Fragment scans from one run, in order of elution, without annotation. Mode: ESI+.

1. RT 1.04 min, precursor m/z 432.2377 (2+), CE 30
Peak m/z     Rel. Int.
435.1998     6
434.7815     8
417.2167     6
376.2592     30
334.7278     8
202.1074     4
147.0652     4
137.0857     9
136.0837     27
135.0802     30
129.0551     4
121.0919     17
120.0886     62
119.0852     100

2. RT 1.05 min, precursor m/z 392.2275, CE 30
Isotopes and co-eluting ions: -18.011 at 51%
Peak m/z     Rel. Int.
376.2590     100
88.1120      4

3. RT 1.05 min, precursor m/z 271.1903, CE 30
Peak m/z     Rel. Int.
229.8696     57
167.1064     95
158.9738     55
141.1277     82
133.1673     66
127.1117     100
123.1172     73
109.1016     56
83.0496      59

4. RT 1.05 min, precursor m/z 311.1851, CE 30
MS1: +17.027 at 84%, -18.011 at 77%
Peak m/z     Rel. Int.
311.1832     82
276.9668     88
149.0240     99
123.0805     100
109.1012     83

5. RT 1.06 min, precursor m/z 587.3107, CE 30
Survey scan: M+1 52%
Peak m/z     Rel. Int.
303.7652     10
285.3522     11
173.1261     17
173.1077     100

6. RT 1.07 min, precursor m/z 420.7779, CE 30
Peak m/z     Rel. Int.
376.2592     100
313.2167     3

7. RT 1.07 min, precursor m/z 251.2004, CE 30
Peak m/z     Rel. Int.
251.2030     100
123.0798     83
121.1013     95
91.9774      65
81.0702      79
74.8839      69

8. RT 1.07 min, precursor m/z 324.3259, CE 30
Peak m/z     Rel. Int.
324.3269     100
97.6611      6
53.4198      6

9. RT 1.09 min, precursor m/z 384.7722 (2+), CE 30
Peak m/z     Rel. Int.
585.3754     32
384.7726     100
335.2305     24
334.7286     96
234.1779     21
202.1086     18
193.1389     14
184.1702     15
123.1172     19
119.0851     17
102.0910     56
97.1009      15
97.0644      17
88.1117      28

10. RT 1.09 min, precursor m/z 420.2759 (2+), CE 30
Peak m/z     Rel. Int.
542.3555     8
541.3478     18
485.2862     8
420.2746     29
377.2621     11
376.2594     100
341.2430     9
313.2168     19
312.7142     48
216.1226     35
212.1660     7
202.1064     18
140.1440     8
123.1162     21

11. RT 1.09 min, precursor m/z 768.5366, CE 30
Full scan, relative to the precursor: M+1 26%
Peak m/z     Rel. Int.
768.5355     100
744.5679     5
668.4462     7
609.6464     5
467.3478     32
386.2900     5
385.2704     16
376.2595     19
302.1949     12
184.1698     53
184.0735     20
102.0917     8
84.0806      5

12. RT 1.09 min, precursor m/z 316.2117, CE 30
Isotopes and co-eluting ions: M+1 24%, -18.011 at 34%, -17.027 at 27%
Peak m/z     Rel. Int.
316.2133     100
216.1223     35
184.1687     7
176.0923     11
123.1170     22
113.0957     8
111.0441     8
102.0909     63
51.9944      7

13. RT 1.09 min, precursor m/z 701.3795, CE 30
Peak m/z     Rel. Int.
501.4536     10
437.1946     15
287.1754     100
284.0431     9
224.0719     10
204.8880     8
192.8989     10
184.0738     28
155.0719     9
118.9295     10

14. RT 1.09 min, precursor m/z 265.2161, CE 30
Peak m/z     Rel. Int.
265.2182     69
250.2452     54
210.0859     100
127.8497     48
69.9084      46

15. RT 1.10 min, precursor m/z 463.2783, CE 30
Peak m/z     Rel. Int.
120.0887     4
119.0853     4
88.1119      100

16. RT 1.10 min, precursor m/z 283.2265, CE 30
Peak m/z     Rel. Int.
283.2303     61
265.2141     79
183.1388     72
169.1217     53
153.1270     49
123.1168     100
123.0809     61
121.1397     52
115.0750     54
109.1008     67
88.1129      51
83.0489      75
81.9827      48

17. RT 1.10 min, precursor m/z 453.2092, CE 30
Peak m/z     Rel. Int.
381.1897     62
299.2036     74
283.1158     100
281.2672     28
51.0009      24

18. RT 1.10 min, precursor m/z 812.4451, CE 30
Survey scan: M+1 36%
Peak m/z     Rel. Int.
554.8996     5
437.1956     7
399.2451     82
398.2419     100
391.1320     5
389.3455     6
329.9900     5
195.7995     5
184.0737     8
142.9698     5

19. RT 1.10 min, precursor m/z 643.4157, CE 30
Peak m/z     Rel. Int.
643.4144     100
499.3007     25
298.2016     39
228.1964     28
216.1226     58
184.0732     19
84.0813      15

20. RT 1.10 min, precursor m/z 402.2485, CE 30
Peak m/z     Rel. Int.
123.5531     74
88.1122      100
71.3918      68
55.5363      68
55.2499      68
55.2466      80
54.2667      65

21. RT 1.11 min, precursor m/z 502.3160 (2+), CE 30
Peak m/z     Rel. Int.
824.5274     9
585.3733     13
504.8502     60
504.3477     100
454.3032     14
353.7533     11
341.2435     17
334.7271     27
312.7147     9
202.1076     12
184.1689     9
140.1432     13
123.1166     13
113.0593     10

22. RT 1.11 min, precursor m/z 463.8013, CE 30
Peak m/z     Rel. Int.
120.0886     3
119.0853     3
102.0911     4
89.1153      4
89.1072      5
88.1119      100

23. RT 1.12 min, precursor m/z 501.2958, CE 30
Peak m/z     Rel. Int.
88.1119      100
87.0915      19

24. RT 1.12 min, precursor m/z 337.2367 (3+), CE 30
Peak m/z     Rel. Int.
848.0021     87
650.1738     71
499.5832     87
337.2372     100
289.5048     70
202.1080     76
158.4442     100
134.2757     69
109.2420     79

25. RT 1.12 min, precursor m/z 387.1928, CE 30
Peak m/z     Rel. Int.
331.1311     100
275.0673     16
271.2852     9
175.0163     22
136.0053     8
124.9132     8
101.8627     10
101.0593     9
85.9360      9
67.0495      9

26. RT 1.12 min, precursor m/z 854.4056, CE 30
Peak m/z     Rel. Int.
585.2490     6
440.2020     36
439.1985     83
438.1957     100
437.1937     51
355.9823     5
184.0737     16

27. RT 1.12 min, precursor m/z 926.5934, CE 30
Peak m/z     Rel. Int.
513.1810     100
453.1594     31
429.2904     16
216.1237     27
184.0735     47
102.0914     26

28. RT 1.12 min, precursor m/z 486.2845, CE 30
Peak m/z     Rel. Int.
226.1159     14
118.5854     14
116.0815     12
107.7031     12
104.4553     15
75.3812      11
72.0807      100
58.7397      13

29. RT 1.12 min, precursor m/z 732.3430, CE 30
Peak m/z     Rel. Int.
471.1545     19
438.1955     58
437.1935     59
184.0730     100
129.1192     22
126.0978     22
113.0592     22
86.0277      21

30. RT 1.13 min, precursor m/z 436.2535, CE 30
Peak m/z     Rel. Int.
377.2642     89
376.2565     31
303.1199     100
195.0277     31
195.0061     33
119.0854     43
86.9234      29
85.0280      31
60.0807      57
59.0602      47

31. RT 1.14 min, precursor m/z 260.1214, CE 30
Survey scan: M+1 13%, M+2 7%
Peak m/z     Rel. Int.
205.0577     4
204.0666     100
203.0626     36
190.0511     6

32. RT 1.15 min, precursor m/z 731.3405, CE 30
Peak m/z     Rel. Int.
603.7181     18
499.9473     17
437.1951     100
325.6668     18
288.9385     17
274.2656     16
264.1673     19
252.0013     15
184.0737     39

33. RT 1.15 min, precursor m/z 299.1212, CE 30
Peak m/z     Rel. Int.
281.1103     68
217.1262     100
216.1221     95
173.8383     11

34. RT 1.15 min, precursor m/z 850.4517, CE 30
Peak m/z     Rel. Int.
437.1931     100

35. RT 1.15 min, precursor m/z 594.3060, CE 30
Peak m/z     Rel. Int.
180.1018     100
135.0806     15
120.0803     47
119.0856     59

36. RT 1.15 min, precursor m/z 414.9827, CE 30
Peak m/z     Rel. Int.
119.0854     100

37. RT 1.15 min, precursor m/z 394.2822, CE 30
Peak m/z     Rel. Int.
377.2626     100
376.2608     8
225.1127     6
81.0702      3
55.0178      6

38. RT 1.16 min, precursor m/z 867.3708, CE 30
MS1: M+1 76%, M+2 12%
Peak m/z     Rel. Int.
453.1671     100
437.1923     16
184.0723     12

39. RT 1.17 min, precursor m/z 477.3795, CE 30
Peak m/z     Rel. Int.
171.9290     4
163.8427     4
119.0862     6
102.1275     100
54.9668      4

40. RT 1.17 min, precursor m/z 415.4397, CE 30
Peak m/z     Rel. Int.
120.0887     6
119.0854     100

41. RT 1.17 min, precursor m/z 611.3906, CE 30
Peak m/z     Rel. Int.
611.3895     100
320.0999     29
208.8210     32
150.0229     27
129.0972     30

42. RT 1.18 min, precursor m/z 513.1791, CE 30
Peak m/z     Rel. Int.
513.1806     100
471.1715     29
453.1583     63
379.1086     29
277.0759     41
259.0640     43
216.1242     31
185.0119     90
165.0972     26
124.9910     44
123.1169     44
119.0852     48
102.0915     68
100.1120     66

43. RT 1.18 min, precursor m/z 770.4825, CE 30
Peak m/z     Rel. Int.
438.1963     18
437.1939     25
356.2789     100
184.0733     81
86.9133      17

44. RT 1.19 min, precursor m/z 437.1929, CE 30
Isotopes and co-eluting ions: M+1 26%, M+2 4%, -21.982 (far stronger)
Peak m/z     Rel. Int.
437.1931     100
303.1197     1

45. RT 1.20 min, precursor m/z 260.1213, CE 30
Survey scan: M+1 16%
Peak m/z     Rel. Int.
244.7243     9
240.1698     9
238.7831     9
205.0590     100
204.0673     14
101.0592     10
87.9293      9

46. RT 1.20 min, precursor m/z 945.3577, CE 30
Peak m/z     Rel. Int.
595.2151     25
520.0573     23
474.4429     25
471.1312     39
341.7218     24
319.3462     27
294.8937     25
228.1969     26
184.0739     100
181.9716     23

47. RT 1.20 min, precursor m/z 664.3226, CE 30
Peak m/z     Rel. Int.
560.9608     48
551.3305     56
496.2681     88
495.2674     88
463.5180     55
412.6629     58
337.2291     61
333.3894     53
227.1382     51
170.0561     62
131.0256     55
81.0698      100
79.0539      64

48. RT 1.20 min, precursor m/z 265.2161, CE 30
Peak m/z     Rel. Int.
73.0618      100
72.9663      89
68.4295      86
59.2599      95

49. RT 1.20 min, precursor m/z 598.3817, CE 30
Peak m/z     Rel. Int.
598.3828     52
377.9097     10
319.3642     10
284.1884     9
202.1082     12
184.1696     25
102.0912     100
64.0204      9

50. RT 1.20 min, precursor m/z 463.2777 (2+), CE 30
Peak m/z     Rel. Int.
743.4368     60
727.6155     25
655.1390     27
629.4019     29
464.8027     36
413.7548     28
357.2432     68
356.7408     87
216.1240     74
149.0221     26
123.1169     100
119.0858     27
116.7527     24
102.0912     86

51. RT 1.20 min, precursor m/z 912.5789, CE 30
Peak m/z     Rel. Int.
912.5734     100
812.4976     12
679.6128     11
640.1710     12
611.3942     12
555.2543     11
467.3398     11
385.2719     17
328.2115     14
285.1801     11
246.1337     22
184.1700     33
184.0732     49
154.0360     10

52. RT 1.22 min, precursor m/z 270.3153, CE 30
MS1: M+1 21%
Peak m/z     Rel. Int.
270.3170     85
121.1009     100
113.0596     76
109.1014     87
89.9098      63
65.8843      70

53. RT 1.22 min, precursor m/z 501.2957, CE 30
Peak m/z     Rel. Int.
88.1119      100
87.0914      19

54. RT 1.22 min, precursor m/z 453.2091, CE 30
Peak m/z     Rel. Int.
381.1826     47
283.1139     100
272.0520     55
254.8716     51
89.0594      66
70.9011      43

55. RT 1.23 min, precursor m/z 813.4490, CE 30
Peak m/z     Rel. Int.
437.1913     70
373.3268     58
192.0432     49
184.0735     100
163.0791     46
153.8415     43

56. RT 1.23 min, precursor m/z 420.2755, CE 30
Peak m/z     Rel. Int.
324.7075     78
260.2698     73
237.1080     73
236.1044     100
216.1241     87
202.1075     77
123.1169     96
97.0653      97
90.9077      61
63.0104      64

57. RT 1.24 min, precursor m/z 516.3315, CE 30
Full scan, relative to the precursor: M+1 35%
Peak m/z     Rel. Int.
102.1275     100

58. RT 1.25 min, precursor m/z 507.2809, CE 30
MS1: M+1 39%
Peak m/z     Rel. Int.
438.3741     33
327.0375     37
294.1648     100
293.1605     90
237.1071     52
236.1034     88
188.8275     30
123.1170     67

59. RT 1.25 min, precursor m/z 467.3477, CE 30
Peak m/z     Rel. Int.
386.2759     100
226.1172     46
184.1698     47
166.1586     61
160.2014     45
89.0591      52
88.1119      86

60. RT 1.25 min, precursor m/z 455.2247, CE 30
Peak m/z     Rel. Int.
415.7787     92
317.7092     100
253.8110     92
71.8831      81

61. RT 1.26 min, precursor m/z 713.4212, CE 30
Peak m/z     Rel. Int.
713.4205     49
437.1986     11
357.9431     7
298.2018     30
216.1228     100
199.0482     7
184.0735     34
159.0656     7
123.1166     15
121.8902     7
96.9808      8

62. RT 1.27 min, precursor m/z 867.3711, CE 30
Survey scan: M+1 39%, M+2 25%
Peak m/z     Rel. Int.
454.1723     3
453.2503     4
453.1675     100
437.1931     12
184.0726     15
184.0558     4
95.1110      3

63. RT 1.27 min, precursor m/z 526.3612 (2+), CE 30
Peak m/z     Rel. Int.
869.5537     20
868.5519     42
585.3704     7
567.3624     6
526.3606     100
485.2870     7
385.2704     7
376.2687     8
375.7672     20
334.7269     11
284.1856     10
202.1080     9
128.1068     5
123.1166     15

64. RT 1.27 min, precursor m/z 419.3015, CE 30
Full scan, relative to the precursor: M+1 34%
Peak m/z     Rel. Int.
419.3024     100
236.1024     42
225.7879     19
120.0890     51
119.0854     49
78.0384      18

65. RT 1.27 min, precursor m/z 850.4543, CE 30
Peak m/z     Rel. Int.
437.1933     100
184.0734     5

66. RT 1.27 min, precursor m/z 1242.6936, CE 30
Peak m/z     Rel. Int.
776.0295     100
286.9381     96

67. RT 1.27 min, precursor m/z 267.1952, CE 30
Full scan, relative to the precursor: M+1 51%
Peak m/z     Rel. Int.
250.2175     100
249.1856     54
188.8118     44
139.1109     50
135.1161     49
123.1168     81
123.0804     73
121.1019     51

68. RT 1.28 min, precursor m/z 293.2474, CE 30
Peak m/z     Rel. Int.
293.2489     100
289.9567     53
216.1955     49
151.1499     50
149.1325     56
123.1159     73
109.1010     77

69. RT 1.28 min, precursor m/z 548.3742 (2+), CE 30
Peak m/z     Rel. Int.
913.5842     21
912.5796     29
845.5175     8
803.5543     7
548.3721     100
356.7434     12
306.7022     8
184.1694     15
146.1179     19
143.6320     7
132.8064     7
123.1169     9
119.0857     12
117.8942     9

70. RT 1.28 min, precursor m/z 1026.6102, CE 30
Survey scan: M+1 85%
Peak m/z     Rel. Int.
1026.6080    100
643.3524     16
529.3154     13
496.8381     9
419.2701     11
385.2681     22
380.2653     9
360.1667     18
216.1236     28
203.1917     10
202.1088     17
184.1700     19
123.1170     26

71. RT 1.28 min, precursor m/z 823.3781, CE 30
Peak m/z     Rel. Int.
437.2623     7
437.1923     100
314.4580     5
184.0734     14

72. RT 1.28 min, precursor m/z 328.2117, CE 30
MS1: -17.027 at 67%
Peak m/z     Rel. Int.
328.2089     100
149.0605     60
141.0923     56
123.1157     64
113.0955     58
111.0810     83
84.0812      66
57.0635      58

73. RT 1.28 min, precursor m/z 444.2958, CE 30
Peak m/z     Rel. Int.
339.2927     63
207.8442     62
152.1723     61
119.0859     78
102.1274     71
88.1117      100
81.0901      54
59.0604      82
52.9246      56

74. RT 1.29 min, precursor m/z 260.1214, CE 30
Peak m/z     Rel. Int.
225.1122     15
203.0637     100
97.0653      16
90.1221      11

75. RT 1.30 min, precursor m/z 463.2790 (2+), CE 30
Peak m/z     Rel. Int.
551.7639     20
512.5649     19
413.7539     26
400.3123     23
356.7386     27
348.6418     19
334.7273     22
306.6981     20
286.1248     21
216.1225     44
213.4969     20
123.1175     43
120.0891     75
119.0855     100

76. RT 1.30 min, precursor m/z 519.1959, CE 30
Peak m/z     Rel. Int.
468.3570     30
437.1924     100
119.0854     81
102.1274     37
88.1124      41
63.0479      31

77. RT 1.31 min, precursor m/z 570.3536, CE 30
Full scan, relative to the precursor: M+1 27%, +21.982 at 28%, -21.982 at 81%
Peak m/z     Rel. Int.
156.1491     100
148.0011     16
115.0404     13
89.0597      25

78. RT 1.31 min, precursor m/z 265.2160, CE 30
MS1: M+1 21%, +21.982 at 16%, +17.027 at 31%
Peak m/z     Rel. Int.
265.2174     100
165.1276     63
109.0650     67
71.0857      49

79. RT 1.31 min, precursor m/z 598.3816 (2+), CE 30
Peak m/z     Rel. Int.
1012.5943    22
834.0011     8
729.4167     12
608.8809     9
598.3824     100
548.8406     10
548.3356     21
448.2924     10
447.7921     15
406.7478     18
264.2238     8
184.1701     19
177.4431     10
149.5712     8

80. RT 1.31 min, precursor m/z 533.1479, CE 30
Peak m/z     Rel. Int.
119.0865     23
118.1222     100
118.0862     14
62.0879      12

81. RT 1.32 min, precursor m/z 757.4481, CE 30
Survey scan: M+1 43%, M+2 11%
Peak m/z     Rel. Int.
757.4464     100
528.6193     10
507.2479     10
298.2019     34
271.7535     9
260.1484     71
218.7672     9
216.1229     78
184.0739     29
159.0658     15
123.1171     20

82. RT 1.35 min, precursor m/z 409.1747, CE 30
Peak m/z     Rel. Int.
409.1736     100
313.3261     5
278.2924     4
264.1592     5
93.0779      5
60.9410      4

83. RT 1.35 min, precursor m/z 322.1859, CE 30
Peak m/z     Rel. Int.
159.0794     100
111.0795     61
99.0440      61
80.1135      57

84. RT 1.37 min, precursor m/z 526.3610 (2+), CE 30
Peak m/z     Rel. Int.
869.5510     20
868.5505     45
526.3614     100
485.2851     7
385.2702     8
376.2668     8
375.7658     21
334.7264     12
302.1968     7
284.1864     10
202.1064     15
189.1483     11
128.1067     8
123.1164     19

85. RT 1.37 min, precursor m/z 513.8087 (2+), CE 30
Peak m/z     Rel. Int.
729.4254     28
585.3761     25
513.8116     100
464.2637     22
407.2519     24
406.7484     69
360.1662     52
335.2309     22
334.7286     38
216.1221     87
202.1078     40
184.0737     31
123.1169     68
119.0857     23

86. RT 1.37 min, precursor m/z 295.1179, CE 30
Peak m/z     Rel. Int.
295.1150     100
277.2150     52
165.1280     29
151.1135     29
137.1331     30
133.0649     57
127.0759     42
123.1156     32
123.0803     51
84.9688      29
83.0494      40

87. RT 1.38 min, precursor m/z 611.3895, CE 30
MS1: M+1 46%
Peak m/z     Rel. Int.
611.3893     100
529.3143     46
328.2101     8
272.7197     7
246.1330     7
202.1076     22
123.1165     7

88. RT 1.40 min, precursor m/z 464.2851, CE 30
Peak m/z     Rel. Int.
356.7415     46
216.1235     98
146.1176     45
123.1171     100
99.0446      63
88.1124      55

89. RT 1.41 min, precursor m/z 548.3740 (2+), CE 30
Peak m/z     Rel. Int.
949.7470     13
629.3957     17
548.3756     100
499.3355     11
498.3344     20
444.4448     10
397.7769     28
394.3870     12
323.0883     11
184.1698     14
172.4502     10
146.1178     16
119.0857     12
115.2241     10

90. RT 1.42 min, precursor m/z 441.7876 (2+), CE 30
Peak m/z     Rel. Int.
700.4120     11
699.4053     31
586.3788     8
585.3746     28
485.2845     14
441.7875     83
335.2290     23
334.7273     61
284.1853     15
234.1779     18
216.1228     79
202.1071     27
123.1165     44
102.0911     100

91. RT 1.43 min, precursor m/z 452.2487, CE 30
Peak m/z     Rel. Int.
408.2072     77
386.8490     81
280.2645     97
99.0442      100
97.0646      83
78.0240      90

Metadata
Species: Caenorhabditis elegans
Mass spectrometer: Thermo Orbitrap ID-X Tribrid
Material: whole worms (day 1 adults)
Genotype: wild type
Method: positive mode lipidomics, C18
Time: day 1 adult
Medium: NGM plates with OP50, 51 mM NaCl
Sample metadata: sample source: C.Elegans tissue
Title: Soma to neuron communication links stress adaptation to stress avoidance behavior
